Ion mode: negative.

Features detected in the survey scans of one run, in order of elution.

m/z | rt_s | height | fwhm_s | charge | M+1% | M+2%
260.817 | 548 | 1.0e1 | 8 | - | - | -
144.928 | 549 | 5.1e0 | 8 | - | - | -
764.484 | 549 | 4.1e0 | 9 | - | - | -
342.852 | 549 | 4.1e0 | 10 | - | - | -
306.776 | 550 | 1.1e1 | 12 | - | - | -
258.821 | 550 | 8.7e0 | 6 | - | - | -
820.506 | 550 | 3.0e0 | 8 | - | - | -
176.853 | 552 | 1.8e1 | 17 | - | - | -
146.935 | 552 | 9.8e0 | 8 | - | - | -
167.971 | 552 | 6.1e0 | 14 | - | - | -
238.866 | 552 | 6.1e0 | 18 | - | - | -
125.873 | 552 | 5.1e0 | 5 | - | - | -
104.931 | 552 | 4.1e0 | 10 | - | - | -
184.888 | 553 | 5.1e0 | 6 | - | - | -
178.841 | 554 | 2.0e1 | 11 | - | - | -
741.469 | 554 | 1.4e1 | 6 | - | - | -
103.917 | 554 | 1.1e1 | 11 | - | - | -
101.937 | 554 | 8.1e0 | 15 | - | - | -
143.895 | 555 | 1.5e1 | 19 | - | - | -
344.868 | 555 | 8.1e0 | 7 | - | - | -
102.946 | 556 | 2.0e1 | 16 | - | - | -
248.938 | 556 | 1.0e1 | 7 | - | - | -
199.845 | 556 | 5.8e0 | 16 | - | - | -
167.966 | 556 | 5.7e0 | 16 | - | - | -
304.782 | 557 | 1.4e1 | 7 | - | - | -
125.926 | 557 | 3.0e0 | 10 | - | - | -
142.890 | 558 | 2.2e1 | 13 | - | - | -
146.939 | 558 | 1.3e1 | 14 | - | - | -
259.820 | 558 | 8.5e0 | 6 | - | - | -
293.175 | 559 | 8.1e0 | 9 | - | - | -
201.889 | 560 | 8.1e0 | 10 | - | - | -
180.872 | 561 | 7.1e0 | 7 | - | - | -
218.826 | 563 | 9.1e0 | 12 | - | - | -
264.823 | 563 | 8.1e0 | 6 | - | - | -
145.900 | 565 | 1.4e1 | 7 | - | - | -
261.816 | 565 | 1.4e1 | 5 | - | - | -
137.006 | 565 | 9.1e0 | 4 | - | - | -
187.886 | 565 | 8.1e0 | 8 | - | - | -
189.853 | 565 | 4.1e0 | 7 | - | - | -
169.872 | 565 | 3.9e0 | 7 | - | - | -
741.453 | 566 | 1.4e1 | 9 | - | - | -
214.829 | 566 | 7.1e0 | 8 | - | - | -
368.970 | 567 | 1.4e1 | 10 | - | - | -
190.928 | 567 | 7.1e0 | 10 | - | - | -
229.175 | 567 | 5.1e0 | 8 | - | - | -
148.900 | 568 | 1.6e1 | 26 | - | - | -
304.778 | 568 | 1.2e1 | 6 | - | - | -
184.880 | 568 | 9.1e0 | 7 | - | - | -
174.860 | 569 | 1.9e1 | 8 | - | - | -
150.913 | 569 | 4.1e0 | 8 | - | - | -
308.773 | 570 | 1.1e1 | 11 | - | - | -
134.894 | 570 | 1.0e1 | 8 | - | - | -
188.883 | 570 | 8.1e0 | 6 | - | - | -
190.888 | 571 | 1.1e1 | 17 | - | - | -
239.822 | 572 | 4.1e0 | 8 | - | - | -
270.857 | 573 | 1.2e1 | 10 | - | - | -
137.005 | 573 | 9.9e0 | 5 | - | - | -
118.928 | 574 | 1.1e1 | 9 | - | - | -
136.891 | 574 | 6.2e0 | 6 | - | - | -
248.938 | 575 | 1.1e1 | 9 | - | - | -
198.895 | 575 | 9.1e0 | 18 | - | - | -
100.930 | 576 | 2.2e1 | 15 | - | - | -
320.747 | 576 | 9.1e0 | 8 | - | - | -
305.774 | 578 | 9.1e0 | 12 | - | - | -
134.896 | 579 | 1.2e1 | 9 | - | - | -
246.940 | 579 | 9.1e0 | 11 | - | - | -
248.864 | 579 | 5.1e0 | 8 | - | - | -
142.891 | 580 | 2.0e1 | 24 | - | - | -
123.968 | 580 | 4.1e0 | 18 | - | - | -
140.899 | 581 | 1.9e1 | 18 | - | - | -
137.010 | 581 | 1.3e1 | 9 | - | - | -
202.891 | 582 | 1.5e1 | 10 | - | - | -
186.889 | 582 | 7.1e0 | 15 | - | - | -
113.928 | 582 | 5.8e0 | 10 | - | - | -
260.817 | 583 | 1.5e1 | 9 | - | - | -
259.816 | 583 | 9.1e0 | 6 | - | - | -
114.932 | 584 | 1.2e1 | 19 | - | - | -
247.814 | 584 | 9.0e0 | 8 | - | - | -
838.452 | 584 | 4.1e0 | 7 | - | - | -
173.868 | 585 | 5.1e0 | 9 | - | - | -
145.933 | 585 | 4.1e0 | 6 | - | - | -
449.750 | 586 | 4.1e0 | 8 | - | - | -
257.818 | 586 | 4.1e0 | 9 | - | - | -
541.609 | 586 | 3.0e0 | 9 | - | - | -
112.984 | 589 | 6.1e0 | 26 | - | - | -
240.862 | 590 | 1.3e1 | 7 | - | - | -
240.856 | 591 | 1.1e1 | 8 | - | - | -
220.821 | 591 | 6.1e0 | 16 | - | - | -
102.951 | 592 | 1.4e1 | 9 | - | - | -
137.006 | 592 | 1.3e1 | 27 | - | - | -
154.942 | 592 | 3.2e0 | 6 | - | - | -
140.898 | 593 | 2.0e1 | 13 | - | - | -
176.864 | 593 | 7.1e0 | 9 | - | - | -
102.932 | 593 | 7.1e0 | 11 | - | - | -
302.781 | 594 | 1.2e1 | 6 | - | - | -
134.891 | 594 | 7.1e0 | 12 | - | - | -
136.888 | 594 | 6.1e0 | 6 | - | - | -
362.711 | 594 | 3.0e0 | 8 | - | - | -
304.786 | 596 | 1.2e1 | 10 | - | - | -
401.802 | 596 | 1.0e1 | 6 | - | - | -
265.813 | 596 | 4.1e0 | 7 | - | - | -
129.934 | 597 | 6.1e0 | 10 | - | - | -
143.898 | 598 | 1.6e1 | 15 | - | - | -
146.936 | 598 | 1.2e1 | 20 | - | - | -
190.924 | 598 | 7.3e0 | 12 | - | - | -
117.927 | 599 | 1.9e1 | 17 | - | - | -
174.862 | 599 | 1.7e1 | 29 | - | - | -
429.799 | 599 | 5.1e0 | 11 | - | - | -
318.749 | 600 | 1.2e1 | 8 | - | - | -
187.884 | 600 | 8.1e0 | 14 | - | - | -
199.845 | 600 | 6.1e0 | 6 | - | - | -
101.965 | 601 | 6.1e0 | 9 | - | - | -
148.900 | 602 | 1.6e1 | 23 | - | - | -
713.258 | 602 | 5.1e0 | 6 | - | - | -
148.896 | 603 | 1.3e1 | 21 | - | - | -
302.779 | 603 | 8.1e0 | 5 | - | - | -
757.429 | 604 | 5.1e0 | 13 | - | - | -
258.821 | 605 | 6.1e0 | 11 | - | - | -
322.738 | 605 | 5.6e0 | 6 | - | - | -
1084.257 | 605 | 3.0e0 | 6 | - | - | -
300.786 | 606 | 9.1e0 | 7 | - | - | -
318.763 | 606 | 8.3e0 | 5 | - | - | -
827.454 | 606 | 8.1e0 | 8 | - | - | -
301.791 | 606 | 5.1e0 | 10 | - | - | -
172.863 | 606 | 5.1e0 | 13 | - | - | -
145.901 | 607 | 1.0e1 | 15 | - | - | -
129.932 | 607 | 5.1e0 | 4 | - | - | -
176.908 | 608 | 3.0e0 | 8 | - | - | -
260.816 | 609 | 1.9e1 | 19 | - | - | -
143.897 | 609 | 1.8e1 | 15 | - | - | -
248.932 | 609 | 6.1e0 | 8 | - | - | -
198.895 | 609 | 6.1e0 | 8 | - | - | -
102.963 | 609 | 6.1e0 | 8 | - | - | -
125.924 | 609 | 5.1e0 | 9 | - | - | -
202.889 | 610 | 1.1e1 | 10 | - | - | -
142.890 | 611 | 1.9e1 | 20 | - | - | -
101.969 | 611 | 1.0e1 | 12 | - | - | -
103.918 | 611 | 8.2e0 | 10 | - | - | -
112.985 | 613 | 1.0e1 | 27 | - | - | -
190.880 | 613 | 1.0e1 | 11 | - | - | -
259.816 | 614 | 7.1e0 | 9 | - | - | -
755.463 | 615 | 7.1e0 | 14 | - | - | -
146.935 | 616 | 1.3e1 | 10 | - | - | -
722.332 | 617 | 6.1e0 | 8 | - | - | -
174.864 | 618 | 1.5e1 | 9 | - | - | -
136.892 | 618 | 5.1e0 | 9 | - | - | -
190.888 | 621 | 9.1e0 | 7 | - | - | -
123.901 | 621 | 4.1e0 | 9 | - | - | -
201.887 | 622 | 6.1e0 | 9 | - | - | -
140.899 | 623 | 1.4e1 | 13 | - | - | -
101.965 | 623 | 8.1e0 | 8 | - | - | -
188.881 | 623 | 6.9e0 | 9 | - | - | -
827.475 | 623 | 5.1e0 | 16 | - | - | -
101.931 | 623 | 5.1e0 | 8 | - | - | -
158.889 | 624 | 2.2e1 | 5 | - | - | -
321.762 | 624 | 4.1e0 | 9 | - | - | -
262.812 | 625 | 1.9e1 | 10 | - | - | -
260.815 | 625 | 1.1e1 | 9 | - | - | -
741.449 | 627 | 7.1e0 | 10 | - | - | -
186.892 | 627 | 4.1e0 | 7 | - | - | -
137.008 | 629 | 1.4e1 | 17 | - | - | -
291.191 | 629 | 1.0e1 | 10 | - | - | -
221.838 | 629 | 4.1e0 | 9 | - | - | -
136.887 | 630 | 9.1e0 | 8 | - | - | -
485.273 | 630 | 8.1e0 | 6 | - | - | -
339.187 | 632 | 4.1e0 | 14 | - | - | -
129.938 | 633 | 3.0e0 | 5 | - | - | -
198.895 | 634 | 9.1e0 | 8 | - | - | -
723.429 | 634 | 5.1e0 | 10 | - | - | -
332.754 | 634 | 3.0e0 | 9 | - | - | -
134.892 | 635 | 1.2e1 | 23 | - | - | -
265.143 | 636 | 6.1e0 | 9 | - | - | -
143.896 | 637 | 2.2e1 | 15 | - | - | -
140.895 | 637 | 1.6e1 | 9 | - | - | -
184.890 | 637 | 6.1e0 | 14 | - | - | -
169.878 | 638 | 7.1e0 | 9 | - | - | -
154.946 | 638 | 4.1e0 | 12 | - | - | -
118.924 | 639 | 1.4e1 | 28 | - | - | -
259.817 | 639 | 1.0e1 | 9 | - | - | -
192.889 | 639 | 7.6e0 | 6 | - | - | -
339.187 | 641 | 4.1e0 | 14 | - | - | -
114.934 | 642 | 1.3e1 | 14 | - | - | -
316.757 | 642 | 6.1e0 | 10 | - | - | -
701.283 | 642 | 6.1e0 | 7 | - | - | -
308.779 | 643 | 8.1e0 | 6 | - | - | -
270.863 | 643 | 6.9e0 | 6 | - | - | -
261.817 | 644 | 1.0e1 | 6 | - | - | -
187.890 | 644 | 9.5e0 | 11 | - | - | -
340.853 | 644 | 8.1e0 | 9 | - | - | -
125.899 | 645 | 5.1e0 | 7 | - | - | -
172.859 | 645 | 4.1e0 | 10 | - | - | -
169.873 | 646 | 8.1e0 | 11 | - | - | -
136.893 | 646 | 7.1e0 | 6 | - | - | -
219.824 | 646 | 5.1e0 | 8 | - | - | -
190.885 | 647 | 6.1e0 | 6 | - | - | -
189.851 | 647 | 6.1e0 | 12 | - | - | -
125.932 | 647 | 5.9e0 | 10 | - | - | -
741.439 | 647 | 5.1e0 | 10 | - | - | -
192.879 | 648 | 5.1e0 | 7 | - | - | -
125.929 | 649 | 7.1e0 | 22 | - | - | -
103.917 | 649 | 6.9e0 | 7 | - | - | -
305.791 | 650 | 1.1e1 | 15 | - | - | -
112.981 | 650 | 1.1e1 | 15 | - | - | -
104.928 | 650 | 7.1e0 | 8 | - | - | -
140.894 | 651 | 1.3e1 | 10 | - | - | -
137.011 | 651 | 8.0e0 | 8 | - | - | -
167.971 | 651 | 5.1e0 | 7 | - | - | -
134.889 | 652 | 7.1e0 | 11 | - | - | -
102.929 | 653 | 9.0e0 | 8 | - | - | -
318.747 | 653 | 7.1e0 | 8 | - | - | -
220.829 | 654 | 9.4e0 | 8 | - | - | -
265.144 | 655 | 7.1e0 | 8 | - | - | -
302.786 | 655 | 6.1e0 | 8 | - | - | -
186.932 | 656 | 4.1e0 | 9 | - | - | -
199.851 | 657 | 6.1e0 | 5 | - | - | -
176.854 | 658 | 1.5e1 | 7 | - | - | -
178.847 | 658 | 1.5e1 | 9 | - | - | -
240.860 | 658 | 8.7e0 | 9 | - | - | -
841.460 | 658 | 5.1e0 | 9 | - | - | -
104.934 | 658 | 5.1e0 | 8 | - | - | -
342.857 | 658 | 5.1e0 | 9 | - | - | -
217.827 | 658 | 4.7e0 | 10 | - | - | -
137.007 | 659 | 1.3e1 | 31 | - | - | -
140.899 | 659 | 1.2e1 | 4 | - | - | -
114.936 | 659 | 1.2e1 | 10 | - | - | -
220.822 | 660 | 4.1e0 | 6 | - | - | -
262.814 | 661 | 1.8e1 | 11 | - | - | -
118.923 | 661 | 1.2e1 | 10 | - | - | -
145.896 | 661 | 1.1e1 | 10 | - | - | -
264.812 | 661 | 9.6e0 | 20 | - | - | -
102.953 | 662 | 1.5e1 | 10 | - | - | -
202.889 | 662 | 8.3e0 | 5 | - | - | -
103.927 | 664 | 6.7e0 | 8 | - | - | -
174.864 | 665 | 1.9e1 | 5 | - | - | -
485.274 | 665 | 8.1e0 | 9 | - | - | -
898.481 | 665 | 3.0e0 | 7 | - | - | -
340.854 | 666 | 6.1e0 | 13 | - | - | -
201.889 | 668 | 1.0e1 | 12 | - | - | -
167.967 | 669 | 6.1e0 | 4 | - | - | -
163.890 | 669 | 5.1e0 | 5 | - | - | -
140.900 | 670 | 1.5e1 | 14 | - | - | -
239.868 | 670 | 3.0e0 | 7 | - | - | -
715.288 | 671 | 8.1e0 | 5 | - | - | -
913.474 | 672 | 1.0e1 | 9 | - | - | -
165.897 | 673 | 5.1e0 | 9 | - | - | -
220.828 | 673 | 3.0e0 | 6 | - | - | -
134.895 | 674 | 1.2e1 | 20 | - | - | -
291.196 | 674 | 1.1e1 | 7 | - | - | -
101.967 | 674 | 7.6e0 | 14 | - | - | -
181.891 | 674 | 5.1e0 | 10 | - | - | -
158.893 | 675 | 1.9e1 | 23 | - | - | -
841.469 | 675 | 5.1e0 | 10 | - | - | -
125.896 | 675 | 3.0e0 | 8 | - | - | -
148.897 | 677 | 1.2e1 | 5 | - | - | -
167.876 | 677 | 1.0e1 | 6 | - | - | -
142.885 | 678 | 1.7e1 | 9 | - | - | -
360.719 | 678 | 6.1e0 | 7 | - | - | -
871.445 | 678 | 3.0e0 | 7 | - | - | -
176.852 | 679 | 2.0e1 | 7 | - | - | -
146.928 | 679 | 1.1e1 | 13 | - | - | -
101.927 | 679 | 5.1e0 | 8 | - | - | -
429.790 | 679 | 5.1e0 | 8 | - | - | -
143.897 | 680 | 1.5e1 | 34 | - | - | -
174.859 | 682 | 1.3e1 | 7 | - | - | -
202.896 | 682 | 1.2e1 | 8 | - | - | -
101.934 | 684 | 9.2e0 | 12 | - | - | -
188.883 | 684 | 5.1e0 | 12 | - | - | -
300.785 | 686 | 8.1e0 | 9 | - | - | -
304.790 | 686 | 6.1e0 | 8 | - | - | -
181.890 | 687 | 9.1e0 | 6 | - | - | -
172.860 | 687 | 6.1e0 | 9 | - | - | -
264.813 | 687 | 6.1e0 | 9 | - | - | -
113.924 | 687 | 5.1e0 | 18 | - | - | -
173.892 | 688 | 3.0e0 | 11 | - | - | -
125.932 | 691 | 8.1e0 | 9 | - | - | -
307.785 | 691 | 4.2e0 | 10 | - | - | -
202.889 | 692 | 1.4e1 | 8 | - | - | -
114.933 | 692 | 1.3e1 | 17 | - | - | -
169.873 | 692 | 7.1e0 | 15 | - | - | -
102.947 | 693 | 1.7e1 | 5 | - | - | -
140.898 | 693 | 1.4e1 | 19 | - | - | -
146.936 | 693 | 7.2e0 | 9 | - | - | -
103.922 | 693 | 6.1e0 | 7 | - | - | -
653.361 | 694 | 1.8e1 | 7 | - | - | -
486.269 | 694 | 3.0e0 | 7 | - | - | -
653.373 | 696 | 1.7e1 | 6 | - | - | -
158.891 | 698 | 2.3e1 | 39 | - | - | -
259.823 | 698 | 1.1e1 | 9 | - | - | -
164.896 | 699 | 1.7e1 | 9 | - | - | -
262.820 | 700 | 1.5e1 | 12 | - | - | -
148.900 | 700 | 1.3e1 | 11 | - | - | -
297.155 | 701 | 8.1e0 | 9 | - | - | -
148.896 | 701 | 7.1e0 | 9 | - | - | -
142.892 | 704 | 1.5e1 | 7 | - | - | -
113.926 | 704 | 5.1e0 | 9 | - | - | -
651.239 | 705 | 1.1e1 | 9 | - | - | -
102.931 | 705 | 1.0e1 | 12 | - | - | -
101.969 | 706 | 4.1e0 | 13 | - | - | -
337.203 | 707 | 1.2e1 | 7 | - | - | -
260.809 | 708 | 1.3e1 | 6 | - | - | -
270.857 | 708 | 8.1e0 | 6 | - | - | -
145.898 | 709 | 1.1e1 | 8 | - | - | -
146.895 | 710 | 2.0e1 | 28 | - | - | -
143.901 | 710 | 1.2e1 | 9 | - | - | -
1009.508 | 711 | 7.1e0 | 9 | - | - | -
214.821 | 711 | 5.1e0 | 18 | - | - | -
246.852 | 712 | 9.1e0 | 8 | - | - | -
309.177 | 712 | 5.5e0 | 10 | - | - | -
163.888 | 712 | 4.1e0 | 10 | - | - | -
202.893 | 713 | 1.3e1 | 7 | - | - | -
137.006 | 714 | 1.5e1 | 10 | - | - | -
143.896 | 715 | 1.5e1 | 11 | - | - | -
167.971 | 715 | 8.1e0 | 8 | - | - | -
118.896 | 715 | 4.1e0 | 13 | - | - | -
262.808 | 716 | 1.3e1 | 17 | - | - | -
308.778 | 716 | 5.1e0 | 6 | - | - | -
192.892 | 716 | 4.1e0 | 11 | - | - | -
125.900 | 717 | 5.1e0 | 11 | - | - | -
102.951 | 718 | 1.4e1 | 7 | - | - | -
143.900 | 718 | 1.1e1 | 12 | - | - | -
270.862 | 718 | 1.0e1 | 9 | - | - | -
305.775 | 718 | 7.1e0 | 8 | - | - | -
187.883 | 719 | 7.1e0 | 13 | - | - | -
304.772 | 719 | 5.1e0 | 11 | - | - | -
140.903 | 720 | 1.1e1 | 4 | - | - | -
623.623 | 720 | 3.0e0 | 7 | - | - | -
134.891 | 721 | 1.4e1 | 9 | - | - | -
201.889 | 721 | 1.1e1 | 10 | - | - | -
161.891 | 722 | 2.3e1 | 60 | - | - | -
485.280 | 722 | 1.9e1 | 16 | - | - | -
112.985 | 723 | 2.0e1 | 6 | - | - | -
258.814 | 723 | 7.1e0 | 7 | - | - | -
118.896 | 723 | 4.1e0 | 13 | - | - | -
154.944 | 724 | 7.1e0 | 9 | - | - | -
125.925 | 725 | 1.1e1 | 9 | - | - | -
540.320 | 725 | 9.1e0 | 9 | - | - | -
169.876 | 725 | 8.1e0 | 24 | - | - | -
852.405 | 725 | 7.1e0 | 4 | - | - | -
123.899 | 725 | 5.1e0 | 9 | - | - | -
729.397 | 727 | 4.1e0 | 9 | - | - | -
260.810 | 728 | 1.2e1 | 10 | - | - | -
240.863 | 729 | 9.1e0 | 7 | - | - | -
1031.539 | 729 | 7.1e0 | 10 | - | - | -
101.930 | 729 | 6.3e0 | 9 | - | - | -
809.451 | 730 | 1.3e1 | 8 | - | - | -
125.929 | 730 | 9.1e0 | 6 | - | - | -
174.859 | 731 | 1.8e1 | 6 | - | - | -
190.927 | 731 | 6.1e0 | 10 | - | - | -
187.887 | 732 | 6.1e0 | 10 | - | - | -
337.201 | 732 | 5.1e0 | 7 | - | - | -
344.855 | 733 | 9.0e0 | 6 | - | - | -
164.891 | 734 | 2.2e1 | 16 | - | - | -
311.167 | 734 | 1.0e1 | 16 | - | - | -
713.154 | 734 | 4.1e0 | 10 | - | - | -
146.895 | 735 | 1.8e1 | 20 | - | - | -
158.890 | 736 | 2.1e1 | 29 | - | - | -
987.541 | 736 | 7.1e0 | 9 | - | - | -
312.754 | 736 | 3.0e0 | 8 | - | - | -
148.900 | 737 | 1.2e1 | 13 | - | - | -
259.820 | 737 | 1.1e1 | 12 | - | - | -
114.933 | 738 | 1.1e1 | 31 | - | - | -
264.816 | 738 | 1.0e1 | 9 | - | - | -
271.231 | 738 | 4.4e0 | 10 | - | - | -
176.851 | 739 | 1.5e1 | 9 | - | - | -
125.925 | 739 | 7.1e0 | 7 | - | - | -
154.942 | 739 | 5.1e0 | 6 | - | - | -
812.470 | 740 | 1.3e1 | 12 | - | - | -
101.966 | 740 | 7.5e0 | 8 | - | - | -
189.883 | 740 | 6.1e0 | 8 | - | - | -
1001.565 | 740 | 6.1e0 | 10 | - | - | -
137.008 | 741 | 1.2e1 | 8 | - | - | -
258.814 | 741 | 7.1e0 | 8 | - | - | -
167.876 | 741 | 5.1e0 | 17 | - | - | -
265.146 | 742 | 1.1e1 | 10 | - | - | -
134.890 | 742 | 1.0e1 | 10 | - | - | -
262.809 | 742 | 6.1e0 | 7 | - | - | -
144.926 | 743 | 1.1e1 | 6 | - | - | -
129.933 | 745 | 4.1e0 | 8 | - | - | -
118.928 | 746 | 1.2e1 | 17 | - | - | -
101.931 | 746 | 8.3e0 | 27 | - | - | -
184.889 | 747 | 8.1e0 | 7 | - | - | -
144.922 | 748 | 1.2e1 | 17 | - | - | -
123.903 | 748 | 7.3e0 | 14 | - | - | -
189.884 | 749 | 5.1e0 | 7 | - | - | -
925.212 | 749 | 4.1e0 | 12 | - | - | -
169.869 | 751 | 5.1e0 | 7 | - | - | -
145.897 | 752 | 8.1e0 | 15 | - | - | -
142.888 | 753 | 1.8e1 | 19 | - | - | -
140.899 | 753 | 1.3e1 | 5 | - | - | -
176.852 | 754 | 1.4e1 | 8 | - | - | -
198.893 | 754 | 9.1e0 | 23 | - | - | -
166.891 | 754 | 5.1e0 | 7 | - | - | -
201.892 | 755 | 1.4e1 | 8 | - | - | -
134.894 | 756 | 1.1e1 | 9 | - | - | -
208.817 | 757 | 4.1e0 | 9 | - | - | -
145.968 | 758 | 9.1e0 | 6 | - | - | -
187.883 | 758 | 4.7e0 | 7 | - | - | -
244.857 | 759 | 9.1e0 | 7 | - | - | -
215.866 | 759 | 3.0e0 | 6 | - | - | -
174.860 | 760 | 1.4e1 | 14 | - | - | -
